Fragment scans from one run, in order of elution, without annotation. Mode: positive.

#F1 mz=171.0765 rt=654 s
# Low, below 10%
68.050, 72.044, 81.045, 84.044
# Mid, 10-30%
97.076
# High, above 30% of base peak
95.060, 96.068, 125.071, 171.077

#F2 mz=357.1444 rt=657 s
# Mid, 10-30%
79.054, 95.049, 118.065, 119.037, 178.086, 193.089, 240.102, 254.118
# High, above 30% of base peak
55.018, 91.054, 106.065, 122.060, 136.076, 162.055

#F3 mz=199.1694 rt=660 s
# Low, below 10%
53.003, 73.028
# Mid, 10-30%
55.055
# High, above 30% of base peak
69.070, 111.117

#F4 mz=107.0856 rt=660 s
# Low, below 10%
53.039, 67.054
# Mid, 10-30%
79.054, 105.070
# High, above 30% of base peak
65.039, 91.054, 107.086

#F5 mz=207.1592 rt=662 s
# Low, below 10%
53.003, 83.086, 107.070, 133.086
# Mid, 10-30%
55.055, 101.096
# High, above 30% of base peak
57.070, 89.060

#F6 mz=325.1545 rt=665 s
# Low, below 10%
65.039, 116.050, 117.057, 130.065, 131.073, 145.052, 162.055, 207.113
# Mid, 10-30%
147.068, 160.076, 162.092, 190.086
# High, above 30% of base peak
91.054, 189.102

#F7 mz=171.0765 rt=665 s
# Low, below 10%
55.055, 68.050, 72.044, 81.045, 84.044
# Mid, 10-30%
97.076
# High, above 30% of base peak
95.060, 96.068, 125.071, 171.076

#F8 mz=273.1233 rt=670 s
# Low, below 10%
55.018, 143.073, 167.073
# Mid, 10-30%
130.065, 131.073, 159.068, 169.076, 174.091, 183.092, 240.089
# High, above 30% of base peak
184.100, 212.095, 255.112, 273.123

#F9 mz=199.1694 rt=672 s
# Low, below 10%
73.028, 83.086
# Mid, 10-30%
53.003, 55.055
# High, above 30% of base peak
69.070, 111.117

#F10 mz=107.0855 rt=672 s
# Low, below 10%
92.062
# Mid, 10-30%
79.054, 105.070
# High, above 30% of base peak
65.039, 91.054, 107.086

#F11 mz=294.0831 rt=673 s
# Mid, 10-30%
132.056
# High, above 30% of base peak
80.049, 105.045, 130.040, 136.062, 137.065, 157.051, 159.066, 185.046, 188.045, 192.052, 202.072, 230.067, 248.078

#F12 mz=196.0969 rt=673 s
# Low, below 10%
65.039, 79.054
# Mid, 10-30%
53.039, 106.065, 122.060
# High, above 30% of base peak
67.054, 94.065, 150.055

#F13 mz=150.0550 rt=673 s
# Low, below 10%
53.003, 79.054, 93.057
# Mid, 10-30%
53.039, 65.039, 106.065
# High, above 30% of base peak
67.054, 94.065, 122.060, 150.055

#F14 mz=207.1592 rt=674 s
# Low, below 10%
53.003, 83.086, 105.034, 107.070, 133.086
# Mid, 10-30%
55.055, 101.096
# High, above 30% of base peak
57.070, 89.060

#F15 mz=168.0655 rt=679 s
# Low, below 10%
56.050, 83.060
# Mid, 10-30%
53.039, 80.049, 106.065, 108.044, 122.060, 150.019, 168.066
# High, above 30% of base peak
67.054, 94.065, 96.044, 124.039, 150.055

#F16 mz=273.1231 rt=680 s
# Low, below 10%
155.073
# Mid, 10-30%
130.065, 131.073, 143.073, 159.068, 167.073, 174.091, 183.092, 211.087, 240.089
# High, above 30% of base peak
184.100, 212.094, 255.113, 273.123

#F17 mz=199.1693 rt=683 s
# Mid, 10-30%
53.003, 55.055
# High, above 30% of base peak
69.070, 111.117

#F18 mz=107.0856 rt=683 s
# Mid, 10-30%
65.039, 79.054, 105.070
# High, above 30% of base peak
91.054, 107.086

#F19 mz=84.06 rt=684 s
# Low, below 10%
53.998
# High, above 30% of base peak
53.003, 56.050

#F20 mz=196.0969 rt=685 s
# Low, below 10%
65.039, 79.054, 168.066
# Mid, 10-30%
53.039, 106.065, 122.060
# High, above 30% of base peak
67.054, 94.065, 150.055

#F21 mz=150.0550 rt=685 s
# Low, below 10%
53.003, 79.054, 93.057
# Mid, 10-30%
53.039, 65.039, 106.065
# High, above 30% of base peak
67.054, 94.065, 122.060, 150.055

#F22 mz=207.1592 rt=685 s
# Low, below 10%
53.003, 105.034, 107.070, 133.086
# Mid, 10-30%
55.055, 101.096
# High, above 30% of base peak
57.070, 89.060

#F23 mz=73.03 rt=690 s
# Low, below 10%
51.377, 54.872
# Mid, 10-30%
53.003, 73.028
# High, above 30% of base peak
55.055

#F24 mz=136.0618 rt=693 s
# Low, below 10%
67.029, 92.024, 94.040, 109.051
# High, above 30% of base peak
119.035, 136.062

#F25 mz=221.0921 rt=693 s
# Low, below 10%
53.039, 79.054
# Mid, 10-30%
103.054, 120.081, 164.071, 193.097
# High, above 30% of base peak
91.054, 105.070, 118.065, 132.081

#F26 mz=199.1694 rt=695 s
# Low, below 10%
83.086
# Mid, 10-30%
53.003, 55.055
# High, above 30% of base peak
69.070, 111.117

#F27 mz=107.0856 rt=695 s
# Low, below 10%
53.039, 67.054
# Mid, 10-30%
79.054, 105.070
# High, above 30% of base peak
65.039, 91.054, 107.086

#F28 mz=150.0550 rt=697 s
# Low, below 10%
53.003, 79.054, 93.057
# Mid, 10-30%
53.039, 65.039, 106.065
# High, above 30% of base peak
67.054, 94.065, 122.060, 150.055

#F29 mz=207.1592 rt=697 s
# Low, below 10%
53.003, 83.086, 105.034, 107.070, 133.086
# Mid, 10-30%
55.055, 101.096
# High, above 30% of base peak
57.070, 89.060

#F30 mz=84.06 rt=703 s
# Low, below 10%
53.998
# High, above 30% of base peak
53.003, 56.050

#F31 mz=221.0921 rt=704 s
# Low, below 10%
53.039, 79.054, 105.034
# Mid, 10-30%
103.054, 120.081, 164.071, 193.097
# High, above 30% of base peak
91.054, 105.070, 118.065, 132.081

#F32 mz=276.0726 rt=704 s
# Low, below 10%
63.023, 203.057, 258.063
# Mid, 10-30%
78.034, 132.056, 159.067, 160.051
# High, above 30% of base peak
105.045, 130.040, 157.051, 185.046, 202.073, 230.068, 276.073

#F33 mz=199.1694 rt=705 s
# Mid, 10-30%
53.003, 55.055
# High, above 30% of base peak
69.070, 111.117

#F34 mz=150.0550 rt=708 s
# Low, below 10%
53.003, 79.054, 93.057, 96.044
# Mid, 10-30%
53.039, 65.039, 106.065
# High, above 30% of base peak
67.054, 94.065, 122.060, 150.055

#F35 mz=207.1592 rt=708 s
# Low, below 10%
53.003, 53.039, 73.065, 83.086, 107.070, 130.086, 133.086
# Mid, 10-30%
55.055, 101.096, 105.034
# High, above 30% of base peak
57.070, 89.060

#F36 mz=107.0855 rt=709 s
# Low, below 10%
67.054
# Mid, 10-30%
79.054, 105.070
# High, above 30% of base peak
65.039, 91.054, 107.086

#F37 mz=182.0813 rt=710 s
# Low, below 10%
65.039, 168.066
# Mid, 10-30%
53.039, 106.065, 122.060
# High, above 30% of base peak
67.054, 94.065, 150.055

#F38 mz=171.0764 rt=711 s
# Low, below 10%
55.055, 68.050, 72.044, 81.045, 84.044
# Mid, 10-30%
97.076
# High, above 30% of base peak
95.060, 96.068, 125.071, 171.076

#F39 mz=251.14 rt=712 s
# Low, below 10%
59.049, 103.054
# Mid, 10-30%
105.057, 117.058, 158.060, 161.047
# High, above 30% of base peak
133.052, 176.071

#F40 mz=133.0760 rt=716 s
# Low, below 10%
53.039, 65.039, 79.054, 92.050, 117.045, 131.060
# Mid, 10-30%
106.065, 118.053
# High, above 30% of base peak
133.076

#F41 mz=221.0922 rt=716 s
# Mid, 10-30%
105.034, 156.068, 164.071, 203.081, 221.092
# High, above 30% of base peak
69.045, 79.054, 91.054, 103.054, 105.070, 118.065, 130.065, 132.081, 157.076

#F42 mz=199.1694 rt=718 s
# Mid, 10-30%
53.003, 55.055
# High, above 30% of base peak
69.070, 111.117

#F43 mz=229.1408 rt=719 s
# Low, below 10%
60.906, 60.950, 60.954, 72.937, 81.070, 107.859, 185.033
# Mid, 10-30%
55.055, 70.065
# High, above 30% of base peak
229.141

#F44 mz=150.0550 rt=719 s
# Low, below 10%
79.054, 93.057
# Mid, 10-30%
53.039, 65.039, 106.065, 122.060
# High, above 30% of base peak
67.054, 94.065, 150.055

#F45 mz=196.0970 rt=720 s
# Low, below 10%
79.054, 121.028, 168.066
# Mid, 10-30%
53.039, 65.039, 106.065, 122.060
# High, above 30% of base peak
67.054, 94.065, 150.055

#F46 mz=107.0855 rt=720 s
# Low, below 10%
53.039
# Mid, 10-30%
65.039, 79.054, 105.070
# High, above 30% of base peak
91.054, 107.086

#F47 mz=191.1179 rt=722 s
# Low, below 10%
91.054, 107.049
# Mid, 10-30%
79.054, 85.076, 145.076
# High, above 30% of base peak
117.057, 118.065, 173.108, 191.118

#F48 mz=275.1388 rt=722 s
# Mid, 10-30%
184.076
# High, above 30% of base peak
154.065, 156.081, 157.089, 158.060, 167.073, 168.081, 169.089, 183.068, 185.084, 198.092, 200.107, 246.113, 258.113

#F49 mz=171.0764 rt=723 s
# Low, below 10%
55.055, 68.050, 72.044, 81.045, 84.044
# Mid, 10-30%
97.076
# High, above 30% of base peak
95.060, 96.068, 125.071, 171.077

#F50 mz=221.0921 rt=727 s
# Low, below 10%
53.039, 107.049, 116.050, 131.060, 132.081
# Mid, 10-30%
79.054, 103.054, 117.057, 156.068, 203.082, 221.092
# High, above 30% of base peak
69.045, 130.065, 157.076

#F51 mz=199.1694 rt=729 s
# Mid, 10-30%
53.003, 55.055
# High, above 30% of base peak
69.070, 111.117

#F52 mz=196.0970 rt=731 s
# Low, below 10%
79.054, 168.066
# Mid, 10-30%
53.039, 65.039, 106.065, 121.028, 122.060
# High, above 30% of base peak
67.054, 94.065, 150.055

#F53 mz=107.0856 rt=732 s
# Mid, 10-30%
65.039, 79.054, 105.070
# High, above 30% of base peak
91.054, 107.086

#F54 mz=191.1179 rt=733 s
# Low, below 10%
115.054
# Mid, 10-30%
79.054, 85.076, 91.054, 143.073, 145.076, 159.068
# High, above 30% of base peak
117.057, 118.065, 130.065, 131.073, 173.108, 174.092, 191.118

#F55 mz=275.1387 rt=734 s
# High, above 30% of base peak
154.065, 156.081, 157.089, 158.060, 167.073, 168.081, 169.089, 183.068, 184.076, 185.084, 198.092, 200.107, 246.112, 258.112

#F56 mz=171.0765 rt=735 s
# Low, below 10%
55.055, 68.050, 72.044, 81.045, 84.044
# Mid, 10-30%
97.076
# High, above 30% of base peak
95.060, 96.068, 125.071, 171.076

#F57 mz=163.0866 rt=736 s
# Mid, 10-30%
65.039
# High, above 30% of base peak
92.050, 120.044

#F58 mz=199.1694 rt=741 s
# Mid, 10-30%
53.003, 55.055, 111.117
# High, above 30% of base peak
69.070

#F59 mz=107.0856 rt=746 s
# Low, below 10%
53.039, 92.062
# Mid, 10-30%
65.039, 79.054, 105.070
# High, above 30% of base peak
91.054, 107.086

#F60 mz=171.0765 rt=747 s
# Low, below 10%
68.050, 72.044, 81.045, 84.044
# Mid, 10-30%
97.076
# High, above 30% of base peak
95.060, 96.068, 125.071, 171.077

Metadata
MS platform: Q Exactive
Sample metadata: run type: standard; method: MS/MS fragmentation, positive mode; material: metabolite standard mixture 2 (amino acids, organic acids, sugars, lactones, carnitine, choline)
Title: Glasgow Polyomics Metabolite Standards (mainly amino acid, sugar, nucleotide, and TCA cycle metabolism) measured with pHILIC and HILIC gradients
